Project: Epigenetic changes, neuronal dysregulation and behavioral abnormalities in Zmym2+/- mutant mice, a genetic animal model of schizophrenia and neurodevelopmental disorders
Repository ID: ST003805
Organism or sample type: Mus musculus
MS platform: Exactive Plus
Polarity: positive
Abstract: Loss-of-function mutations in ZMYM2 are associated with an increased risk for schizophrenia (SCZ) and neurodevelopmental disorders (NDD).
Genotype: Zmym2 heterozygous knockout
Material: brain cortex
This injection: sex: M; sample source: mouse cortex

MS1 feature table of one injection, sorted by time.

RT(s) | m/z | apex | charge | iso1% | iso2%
576 | 718.634 | 1.1e5 | - | - | -
576 | 430.888 | 9.5e4 | - | - | -
576 | 846.634 | 8.7e4 | - | - | -
576 | 640.623 | 4.5e5 | 1 | 60 | -
576 | 383.352 | 1.0e5 | - | - | -
576 | 532.440 | 7.5e4 | - | - | -
576 | 624.640 | 4.4e5 | - | - | -
576 | 651.651 | 1.4e5 | - | - | -
576 | 816.713 | 1.3e5 | - | - | -
576 | 622.613 | 1.2e5 | - | - | -
576 | 623.617 | 8.8e4 | - | - | -
577 | 868.606 | 1.8e5 | 1 | 57 | -
577 | 886.629 | 1.4e5 | - | - | -
577 | 604.602 | 1.1e5 | - | - | -
577 | 651.532 | 7.6e4 | - | - | -
577 | 833.715 | 1.6e5 | 1 | 52 | -
577 | 625.518 | 8.8e4 | - | - | -
577 | 668.593 | 6.2e5 | 1 | 52 | -
577 | 628.603 | 3.3e5 | 1 | 48 | -
577 | 775.541 | 3.1e5 | - | - | -
577 | 615.580 | 2.9e5 | 1 | 46 | -
577 | 815.710 | 2.4e5 | - | - | -
577 | 625.643 | 2.0e5 | - | - | -
577 | 909.635 | 9.5e4 | - | - | -
577 | 630.580 | 9.3e4 | - | - | -
577 | 785.590 | 8.7e4 | - | - | -
577 | 584.525 | 8.4e4 | - | - | -
577 | 486.379 | 8.1e4 | - | - | -
577 | 820.595 | 1.3e5 | - | - | -
577 | 472.400 | 9.4e4 | - | - | -
578 | 859.517 | 1.1e5 | - | - | -
578 | 774.538 | 7.2e5 | - | - | -
578 | 608.597 | 3.3e5 | 1 | 53 | -
578 | 558.509 | 1.8e5 | - | - | -
578 | 590.587 | 1.4e5 | - | - | -
578 | 897.591 | 9.3e4 | - | - | -
578 | 842.526 | 9.0e4 | - | - | -
578 | 572.525 | 8.7e4 | - | - | -
578 | 458.420 | 8.2e4 | - | - | -
578 | 556.493 | 7.4e4 | - | - | -
578 | 433.331 | 1.6e5 | - | - | -
578 | 814.527 | 1.0e5 | - | - | -
578 | 620.561 | 9.7e4 | - | - | -
578 | 610.540 | 7.7e4 | - | - | -
578 | 795.608 | 7.7e4 | - | - | -
579 | 796.619 | 3.1e5 | 1 | 48 | -
579 | 343.295 | 2.4e5 | - | - | -
579 | 626.572 | 1.9e5 | 1 | 58 | -
579 | 554.479 | 9.5e4 | - | - | -
579 | 740.602 | 9.3e4 | - | - | -
579 | 528.426 | 1.3e5 | - | - | -
579 | 638.607 | 1.2e5 | 1 | 44 | -
579 | 654.530 | 9.3e4 | - | - | -
579 | 559.512 | 9.3e4 | - | - | -
579 | 467.410 | 8.8e4 | - | - | -
579 | 756.551 | 7.9e4 | - | - | -
579 | 745.636 | 7.6e4 | - | - | -
579 | 828.647 | 3.3e5 | 1 | 73 | -
579 | 799.603 | 1.8e5 | - | - | -
579 | 748.584 | 1.7e5 | 1 | 61 | -
579 | 815.111 | 1.5e5 | - | - | -
579 | 589.555 | 1.2e5 | - | - | -
579 | 666.639 | 1.0e5 | - | - | -
579 | 500.394 | 1.0e5 | - | - | -
579 | 836.507 | 8.7e4 | - | - | -
579 | 425.399 | 7.6e4 | - | - | -
579 | 631.527 | 7.3e4 | - | - | -
579 | 299.258 | 7.2e4 | - | - | -
579 | 453.394 | 1.1e5 | - | - | -
579 | 397.331 | 1.1e5 | - | - | -
579 | 768.523 | 1.1e5 | - | - | -
579 | 542.441 | 1.1e5 | - | - | -
579 | 612.483 | 9.0e4 | - | - | -
579 | 245.051 | 7.3e4 | - | - | -
580 | 555.534 | 2.3e5 | 1 | 49 | -
580 | 439.378 | 1.4e5 | - | - | -
580 | 819.542 | 1.2e5 | - | - | -
580 | 596.489 | 9.6e4 | - | - | -
580 | 790.102 | 8.9e4 | - | - | -
580 | 886.523 | 8.5e4 | - | - | -
580 | 226.180 | 8.2e4 | - | - | -
580 | 239.149 | 7.6e4 | - | - | -
580 | 726.623 | 7.6e4 | - | - | -
580 | 648.628 | 4.2e5 | 1 | 53 | -
580 | 819.693 | 3.0e5 | 1 | 61 | -
580 | 710.473 | 2.7e5 | 1 | 52 | -
580 | 654.332 | 2.5e5 | - | - | -
580 | 868.734 | 2.2e5 | 1 | 62 | -
580 | 728.603 | 2.1e5 | 1 | 48 | -
580 | 734.596 | 1.3e5 | - | - | -
580 | 900.649 | 1.3e5 | - | - | -
580 | 894.633 | 1.2e5 | - | - | -
580 | 577.517 | 1.0e5 | - | - | -
580 | 547.399 | 9.4e4 | - | - | -
580 | 630.618 | 3.6e5 | 1 | 55 | -
580 | 540.426 | 9.6e4 | - | - | -
580 | 582.509 | 9.1e4 | - | - | -
580 | 355.284 | 9.0e4 | - | - | -
580 | 339.345 | 2.1e5 | - | - | -
580 | 818.537 | 1.8e5 | - | - | -
580 | 484.436 | 1.1e5 | - | - | -
580 | 369.300 | 8.9e4 | - | - | -
580 | 892.540 | 8.6e4 | - | - | -
580 | 455.373 | 7.3e4 | - | - | -
580 | 682.560 | 7.3e4 | - | - | -
581 | 824.554 | 6.7e5 | 1 | 53 | -
581 | 742.618 | 2.1e5 | 1 | 47 | -
581 | 829.693 | 2.1e5 | - | - | -
581 | 425.363 | 1.4e5 | - | - | -
581 | 917.641 | 1.3e5 | - | - | -
581 | 689.590 | 1.3e5 | - | - | -
581 | 851.640 | 1.1e5 | - | - | -
581 | 427.378 | 9.1e4 | - | - | -
581 | 909.530 | 8.9e4 | - | - | -
581 | 754.617 | 8.5e4 | - | - | -
581 | 626.499 | 8.4e4 | - | - | -
581 | 586.540 | 8.3e4 | - | - | -
581 | 297.242 | 7.7e4 | - | - | -
581 | 371.316 | 2.8e5 | 1 | 26 | -
581 | 512.431 | 1.4e5 | - | - | -
581 | 540.462 | 1.3e5 | - | - | -
581 | 652.623 | 1.1e5 | - | - | -
581 | 584.488 | 1.1e5 | - | - | -
581 | 251.047 | 9.1e4 | - | - | -
581 | 348.311 | 9.0e4 | - | - | -
581 | 598.468 | 8.5e4 | - | - | -
581 | 498.451 | 7.6e4 | - | - | -
581 | 852.632 | 4.5e5 | 1 | 58 | -
581 | 634.612 | 2.4e5 | 1 | 41 | -
581 | 845.717 | 2.1e5 | 1 | 60 | -
581 | 468.477 | 1.1e5 | - | - | -
581 | 430.389 | 9.6e4 | - | - | -
581 | 576.535 | 9.5e4 | - | - | -
581 | 297.279 | 9.4e4 | - | - | -
581 | 584.452 | 9.2e4 | - | - | -
581 | 712.571 | 8.0e4 | - | - | -
581 | 500.431 | 7.6e4 | - | - | -
581 | 529.463 | 7.4e4 | - | - | -
582 | 397.368 | 9.5e4 | - | - | -
582 | 329.005 | 9.4e4 | - | - | -
582 | 904.647 | 7.6e4 | - | - | -
582 | 411.383 | 8.1e4 | - | - | -
583 | 818.592 | 7.1e5 | 1 | 61 | -
583 | 888.644 | 4.5e5 | 1 | 46 | -
583 | 798.637 | 2.8e5 | 1 | 43 | -
583 | 827.574 | 2.2e5 | - | - | -
583 | 794.617 | 1.9e5 | - | - | -
583 | 892.652 | 1.4e5 | 1 | 49 | -
583 | 451.451 | 1.2e5 | - | - | -
583 | 874.673 | 8.6e4 | - | - | -
583 | 477.369 | 1.1e5 | - | - | -
583 | 453.358 | 7.3e4 | - | - | -
583 | 846.598 | 2.1e5 | 1 | 57 | -
583 | 526.447 | 1.3e5 | - | - | -
583 | 285.242 | 9.5e4 | - | - | -
583 | 862.556 | 8.8e4 | - | - | -
583 | 669.542 | 7.1e5 | 1 | 48 | 11
583 | 826.569 | 4.3e5 | - | - | -
583 | 796.584 | 4.2e5 | 1 | 52 | -
583 | 804.650 | 3.8e5 | 1 | 62 | -
583 | 800.553 | 3.3e5 | 1 | 46 | -
583 | 678.602 | 3.2e5 | 1 | 45 | -
583 | 840.691 | 2.4e5 | 1 | 40 | -
583 | 329.159 | 1.3e5 | - | - | -
583 | 848.553 | 1.0e5 | - | - | -
583 | 538.539 | 7.9e4 | - | - | -
583 | 686.520 | 7.7e4 | - | - | -
583 | 526.410 | 7.6e4 | - | - | -
584 | 819.657 | 6.7e5 | - | - | -
584 | 862.674 | 5.9e5 | 1 | 51 | 15
584 | 621.533 | 2.4e5 | - | - | -
584 | 832.599 | 9.6e4 | - | - | -
584 | 456.368 | 9.2e4 | - | - | -
584 | 822.681 | 8.3e4 | - | - | -
584 | 596.525 | 7.2e4 | - | - | -
584 | 793.614 | 2.9e5 | - | - | -
584 | 817.729 | 7.8e4 | - | - | -
584 | 635.501 | 3.5e5 | - | - | -
584 | 878.639 | 1.9e5 | 1 | 45 | -
584 | 597.545 | 8.6e4 | - | - | -
584 | 610.540 | 7.5e4 | - | - | -
584 | 848.658 | 4.1e5 | 1 | 56 | -
584 | 685.516 | 1.2e5 | - | - | -
584 | 817.716 | 8.1e4 | - | - | -
584 | 686.439 | 7.9e4 | - | - | -
585 | 313.273 | 5.1e5 | 1 | 27 | -
585 | 906.617 | 1.6e5 | - | - | -
585 | 784.580 | 9.5e4 | - | - | -
585 | 482.529 | 8.0e4 | - | - | -
585 | 812.544 | 7.8e4 | - | - | -
585 | 832.617 | 7.5e4 | - | - | -
585 | 610.577 | 1.9e5 | 1 | 57 | -
585 | 924.610 | 1.9e5 | - | - | -
585 | 636.504 | 1.7e5 | - | - | -
585 | 654.567 | 8.1e4 | - | - | -
585 | 580.603 | 7.9e4 | - | - | -
585 | 339.289 | 3.0e5 | 1 | 21 | -
585 | 693.542 | 7.8e4 | - | - | -
586 | 601.517 | 5.8e5 | 1 | 38 | -
586 | 844.606 | 4.2e5 | 1 | 51 | -
